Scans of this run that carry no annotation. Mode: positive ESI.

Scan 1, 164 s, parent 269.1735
Major: m/z 233.186	251.167
Moderate: m/z 189.196	205.188	207.211	209.179	223.174
Minor: m/z 151.147	179.177	181.131

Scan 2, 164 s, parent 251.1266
Major: m/z 149.059	205.122	233.117
Moderate: m/z 241.987

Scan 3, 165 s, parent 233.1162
Major: m/z 149.059	205.122
Moderate: m/z 121.028	233.117
Minor: m/z 177.090

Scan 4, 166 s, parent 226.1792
Major: m/z 163.148	180.174	208.169	226.180
Moderate: m/z 95.085	121.101	173.132	181.158	198.185	209.153

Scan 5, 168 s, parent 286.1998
Major: m/z 268.179	269.158
Moderate: m/z 168.113	222.166	240.144
Minor: m/z 198.087	230.093	250.174

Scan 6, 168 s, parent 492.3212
Major: m/z 363.170	418.221	419.233
Moderate: m/z 97.064	307.108	362.158	380.173	417.217	475.295	480.473

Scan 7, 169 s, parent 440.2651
Major: m/z 423.185
Moderate: m/z 310.983	422.145
Minor: m/z 198.936

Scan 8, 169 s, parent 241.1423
Major: m/z 177.127	205.122	223.132
Moderate: m/z 125.059	135.116	139.075	149.132	153.054	165.091	195.137

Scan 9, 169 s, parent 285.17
Major: m/z 239.150	267.155
Moderate: m/z 197.067	221.172	229.070	249.168
Minor: m/z 183.135	211.077	223.252	268.123

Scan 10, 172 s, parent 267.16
Major: m/z 221.151	249.149
Moderate: m/z 135.998	169.052	179.160	183.143	203.242	207.123	211.107	231.161

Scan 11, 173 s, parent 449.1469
Major: m/z 337.022	393.085
Moderate: m/z 260.991	449.147

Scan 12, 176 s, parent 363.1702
Major: m/z 251.046	252.049	307.108	308.112
Moderate: m/z 363.167

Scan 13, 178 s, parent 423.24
Major: m/z 405.280	414.753
Moderate: m/z 199.071	311.129	321.248	367.221	377.296	387.300	395.343	406.298

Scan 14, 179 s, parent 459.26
Major: m/z 403.202
Moderate: m/z 347.139	459.264

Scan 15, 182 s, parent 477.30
Major: m/z 420.318	421.255
Moderate: m/z 365.191	459.421	460.310	468.854
Minor: m/z 364.205	419.279

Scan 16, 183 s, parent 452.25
Major: m/z 435.375
Moderate: m/z 99.015	113.029	396.237	434.342	443.692
Minor: m/z 97.080	123.042	157.053	417.260

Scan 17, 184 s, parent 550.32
Major: m/z 515.369	532.471	533.346	541.763
Moderate: m/z 123.082	157.049	215.119	420.231	475.231	499.388

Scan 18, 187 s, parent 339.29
Major: m/z 265.242	321.225
Moderate: m/z 95.111	109.142	121.060	135.132	279.226	293.172	303.328	322.290

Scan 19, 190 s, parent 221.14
Major: m/z 175.164	203.119
Moderate: m/z 109.113	125.056	133.124	161.184	163.139	165.159	179.135	193.165

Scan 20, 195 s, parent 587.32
Major: m/z 543.324	552.288	569.335	570.269
Moderate: m/z 305.143	349.171	393.161	481.308	487.573	499.277

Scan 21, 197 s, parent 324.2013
Major: m/z 289.222	306.222
Moderate: m/z 226.224	288.270	292.230	307.264
Minor: m/z 152.966	222.209	265.311	316.374

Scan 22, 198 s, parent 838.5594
Major: m/z 771.437	821.473
Moderate: m/z 199.069	225.163	331.274	375.271	753.507	803.510	806.625	820.602

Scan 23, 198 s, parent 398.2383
Major: m/z 363.175	380.284	381.223
Moderate: m/z 160.151	295.280	329.183	352.416	362.327	366.274	389.788

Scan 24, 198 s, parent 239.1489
Major: m/z 133.088	177.131	221.130
Moderate: m/z 89.097	151.098	193.154	195.131	203.139
Minor: m/z 179.175	181.038

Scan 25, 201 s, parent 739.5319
Major: m/z 679.459	722.513
Moderate: m/z 265.249	303.294	401.244	457.394	475.290	603.581	721.624	730.696

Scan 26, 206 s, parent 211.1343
Major: m/z 147.156	193.102
Moderate: m/z 151.121	153.108	165.147	169.138	175.164
Minor: m/z 149.139	183.131	194.095

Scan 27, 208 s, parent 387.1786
Major: m/z 105.054	281.063
Moderate: m/z 119.086	127.074	145.097	233.137	263.085	265.178	331.175	369.271

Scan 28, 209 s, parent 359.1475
Major: m/z 127.015	249.047	251.066	267.051	341.112
Moderate: m/z 91.053	97.018	144.999	302.192	303.189

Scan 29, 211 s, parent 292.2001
Major: m/z 131.104	209.102	274.254	275.146
Moderate: m/z 169.153	210.128	215.134	218.190	232.261	257.243

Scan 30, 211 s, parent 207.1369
Major: m/z 189.094
Moderate: m/z 121.081	133.120	135.096	145.178	147.093	151.181	161.156	165.128	179.132

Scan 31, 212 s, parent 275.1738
Major: m/z 219.076	257.152	258.127
Moderate: m/z 215.253	217.224	229.282	233.101	239.192	240.196	247.179

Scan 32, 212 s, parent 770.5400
Major: m/z 753.536
Moderate: m/z 393.351	394.323	395.357	717.588	734.396	735.583	738.519	741.033	752.536

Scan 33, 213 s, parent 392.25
Major: m/z 308.195	374.242	392.252

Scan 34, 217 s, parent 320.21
Major: m/z 285.089	302.258	303.170
Moderate: m/z 123.120	127.115	185.118	195.129	227.202	245.188	267.213

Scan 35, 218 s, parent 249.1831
Major: m/z 149.062	231.144
Moderate: m/z 127.070	135.058	175.103	179.110	189.053	193.119	203.152	221.140

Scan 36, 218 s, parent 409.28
Major: m/z 391.208	392.228
Moderate: m/z 210.185	292.201	293.185	309.186
Minor: m/z 174.123	333.353	351.147	374.348

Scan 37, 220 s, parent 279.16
Major: m/z 205.029	261.134
Moderate: m/z 149.047	203.105	221.143	243.175
Minor: m/z 123.134	219.221	223.151	233.167

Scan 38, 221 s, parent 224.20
Major: m/z 192.201	206.181
Moderate: m/z 133.086	148.134	149.194	150.169	178.108	182.234	188.211	207.233

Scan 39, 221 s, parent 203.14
Major: m/z 74.079	155.131	185.221
Moderate: m/z 112.127	123.062	143.137	147.154	157.168	161.176	170.093

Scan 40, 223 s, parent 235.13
Major: m/z 113.075	217.137
Moderate: m/z 167.083	175.152	177.145	179.112	189.162	193.190	207.124
Minor: m/z 149.074

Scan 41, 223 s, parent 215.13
Major: m/z 97.122	123.114	187.195	197.121
Moderate: m/z 95.092	121.162	155.089	169.132	179.175	198.232

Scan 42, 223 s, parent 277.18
Major: m/z 221.116
Moderate: m/z 149.059	165.054	249.145
Minor: m/z 109.101	193.121	235.169	259.131	259.167

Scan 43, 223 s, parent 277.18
Major: m/z 221.114	259.150
Moderate: m/z 137.162	149.099	203.106	217.191	219.112	231.097	235.252	249.197

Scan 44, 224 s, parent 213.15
Major: m/z 195.119
Moderate: m/z 138.125	139.118	153.113	155.088	167.078	185.105
Minor: m/z 140.152	181.150	196.157

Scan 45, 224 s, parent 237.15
Major: m/z 219.173
Moderate: m/z 115.072	121.124	167.104	177.131	179.114	191.247	193.144	195.116	209.085

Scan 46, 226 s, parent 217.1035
Major: m/z 98.038	149.090	155.103	173.098	175.157	189.088	199.067
Moderate: m/z 156.165	159.066	161.157

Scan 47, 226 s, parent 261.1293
Major: m/z 215.253	243.165
Moderate: m/z 139.126	149.138	201.160	203.228	205.158	217.142	233.191	244.149

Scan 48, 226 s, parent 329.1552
Major: m/z 183.085	197.120	255.160
Moderate: m/z 137.091	181.049	195.170	251.054	253.008	269.203	311.231

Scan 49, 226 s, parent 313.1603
Major: m/z 181.088	183.066	195.091	255.097
Moderate: m/z 123.050	137.014	197.098	239.139	253.171	295.193

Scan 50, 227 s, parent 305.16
Major: m/z 247.134	287.195
Moderate: m/z 223.070	233.196	245.131	249.212	258.296	259.284	261.211	273.161

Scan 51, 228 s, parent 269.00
Major: m/z 104.992
Moderate: m/z 186.995
Minor: m/z 181.083

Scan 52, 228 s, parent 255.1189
Major: m/z 123.007	137.035	181.061	237.142
Moderate: m/z 138.095	173.044	187.034	195.084	197.076	223.109

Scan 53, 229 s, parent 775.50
Major: m/z 398.373	399.302	400.242

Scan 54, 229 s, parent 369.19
Major: m/z 123.041	181.083	183.062	197.078	221.114	235.130	237.109	287.195	295.150	309.202

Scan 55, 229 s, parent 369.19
Major: m/z 197.087	237.141	287.140	295.154	309.205
Moderate: m/z 177.094	181.075	183.059	235.124	251.111

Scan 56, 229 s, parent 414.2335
Major: m/z 354.260	356.198	396.247	397.240
Moderate: m/z 281.224	282.175	295.252	340.300	353.282	357.281

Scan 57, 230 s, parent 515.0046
Major: m/z 104.992	186.995	268.998

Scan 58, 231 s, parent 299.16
Major: m/z 299.159
Moderate: m/z 135.002	217.080
Minor: m/z 123.041	167.104	181.083	183.062	217.117	225.145	255.131

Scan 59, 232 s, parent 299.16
Major: m/z 134.986	167.060	217.081
Moderate: m/z 123.068	181.117	211.110	225.162	239.185	271.213	281.226

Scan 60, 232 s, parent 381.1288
Major: m/z 299.089
Moderate: m/z 193.103	217.073	249.181	263.176	293.265	307.175	321.180	323.272	363.293

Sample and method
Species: Homo sapiens
Instrument: LTQ Orbitrap Velos
Preparation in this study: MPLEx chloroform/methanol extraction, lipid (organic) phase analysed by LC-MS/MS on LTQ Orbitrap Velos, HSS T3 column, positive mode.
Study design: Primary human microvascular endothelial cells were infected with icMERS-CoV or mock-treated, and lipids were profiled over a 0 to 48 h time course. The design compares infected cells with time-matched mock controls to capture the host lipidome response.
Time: 0 h
Treatment: mock infection
Material: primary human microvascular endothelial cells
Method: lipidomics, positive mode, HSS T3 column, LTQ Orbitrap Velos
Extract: MPLEx chloroform phase (lipids)
Dataset: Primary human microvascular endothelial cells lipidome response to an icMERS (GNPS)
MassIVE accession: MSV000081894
